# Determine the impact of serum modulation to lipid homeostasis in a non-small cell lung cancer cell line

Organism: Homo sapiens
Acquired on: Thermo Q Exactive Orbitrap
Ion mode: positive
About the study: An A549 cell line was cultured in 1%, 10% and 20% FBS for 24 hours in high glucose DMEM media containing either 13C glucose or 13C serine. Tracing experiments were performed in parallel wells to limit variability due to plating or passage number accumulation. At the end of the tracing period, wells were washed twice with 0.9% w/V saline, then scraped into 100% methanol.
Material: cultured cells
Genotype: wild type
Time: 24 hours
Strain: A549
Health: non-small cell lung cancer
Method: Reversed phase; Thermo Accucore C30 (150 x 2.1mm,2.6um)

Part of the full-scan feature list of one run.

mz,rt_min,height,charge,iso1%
329.174,23.69,6.7e4,-,-
937.843,23.70,2.3e5,1,61
933.770,23.70,7.1e4,-,-
584.291,23.70,6.6e4,-,-
1165.823,23.71,2.3e5,-,-
932.827,23.71,1.1e5,-,-
903.800,23.71,9.9e4,1,56
1314.313,23.71,9.4e4,-,-
933.830,23.72,1.7e5,-,-
935.837,23.73,2.1e5,-,-
932.765,23.73,9.6e4,-,-
910.825,23.73,7.9e4,-,-
316.227,23.73,6.8e4,-,-
941.857,23.74,9.3e4,-,-
907.813,23.74,9.2e4,1,77
267.089,23.74,6.1e4,-,-
901.795,23.75,2.1e5,1,58
911.828,23.76,1.3e5,1,55
889.835,23.76,1.3e5,1,53
881.808,23.76,1.2e5,-,-
882.749,23.77,1.3e5,1,64
853.725,23.77,1.0e5,1,70
867.833,23.78,1.9e5,1,63
871.846,23.78,1.6e5,1,52
868.775,23.78,7.7e4,-,-
848.514,23.78,7.4e4,-,-
520.395,23.78,7.2e4,-,-
607.456,23.78,6.9e4,-,-
849.633,23.78,6.8e4,-,-
875.860,23.79,7.2e4,-,-
836.801,23.80,2.5e5,-,-
976.831,23.80,1.4e5,1,71
857.738,23.80,1.2e5,-,-
866.767,23.80,1.0e5,-,-
864.761,23.80,9.5e4,-,-
891.843,23.80,7.9e4,-,-
862.754,23.80,7.0e4,-,-
863.759,23.80,6.5e4,-,-
1292.310,23.80,6.1e4,-,-
843.824,23.81,2.8e5,1,48
847.838,23.81,1.8e5,1,45
552.274,23.81,1.3e5,-,-
939.812,23.81,1.1e5,-,-
482.153,23.81,7.5e4,-,-
842.759,23.81,7.1e4,-,-
830.780,23.82,2.0e5,-,-
301.058,23.82,7.2e4,-,-
575.257,23.82,7.0e4,-,-
597.222,23.82,6.4e4,-,-
841.817,23.83,2.5e5,1,71
979.842,23.83,2.3e5,1,80
829.777,23.83,2.0e5,-,-
856.735,23.83,1.6e5,-,-
851.850,23.83,8.7e4,-,-
838.746,23.83,8.5e4,-,-
718.385,23.83,7.8e4,-,-
746.519,23.83,7.4e4,-,-
255.174,23.83,6.7e4,-,-
391.284,23.83,6.6e4,-,-
830.719,23.83,6.1e4,-,-
1205.831,23.84,2.1e5,2,97
961.853,23.84,1.6e5,1,68
967.873,23.84,1.0e5,1,65
858.741,23.84,6.7e4,-,-
959.846,23.85,1.2e5,1,95
902.813,23.85,8.2e4,-,-
840.753,23.85,7.6e4,-,-
613.162,23.85,7.4e4,-,-
903.810,23.86,2.6e5,1,61
950.816,23.86,2.4e5,-,-
819.816,23.86,1.0e5,-,-
813.795,23.86,9.7e4,1,58
879.740,23.86,8.1e4,-,-
821.823,23.86,8.0e4,-,-
827.709,23.86,7.2e4,-,-
801.693,23.87,2.4e5,1,55
1202.833,23.87,2.4e5,-,-
900.800,23.87,2.0e5,-,-
963.859,23.87,1.8e5,1,68
876.793,23.87,1.3e5,-,-
815.801,23.87,1.1e5,1,49
805.767,23.87,7.7e4,-,-
644.492,23.87,7.4e4,-,-
958.781,23.87,7.2e4,-,-
810.786,23.87,6.3e4,-,-
883.815,23.88,1.4e5,-,-
811.787,23.88,9.6e4,-,-
807.776,23.88,9.0e4,-,-
523.471,23.88,7.4e4,-,-
890.838,23.88,6.3e4,-,-
441.325,23.88,6.1e4,-,-
390.222,23.89,6.3e4,-,-
940.854,23.90,1.0e5,-,-
799.748,23.90,9.7e4,-,-
882.811,23.90,9.2e4,-,-
778.230,23.90,8.0e4,-,-
931.822,23.90,7.5e4,-,-
301.216,23.90,6.8e4,-,-
401.268,23.90,6.7e4,-,-
885.822,23.91,1.8e5,1,67
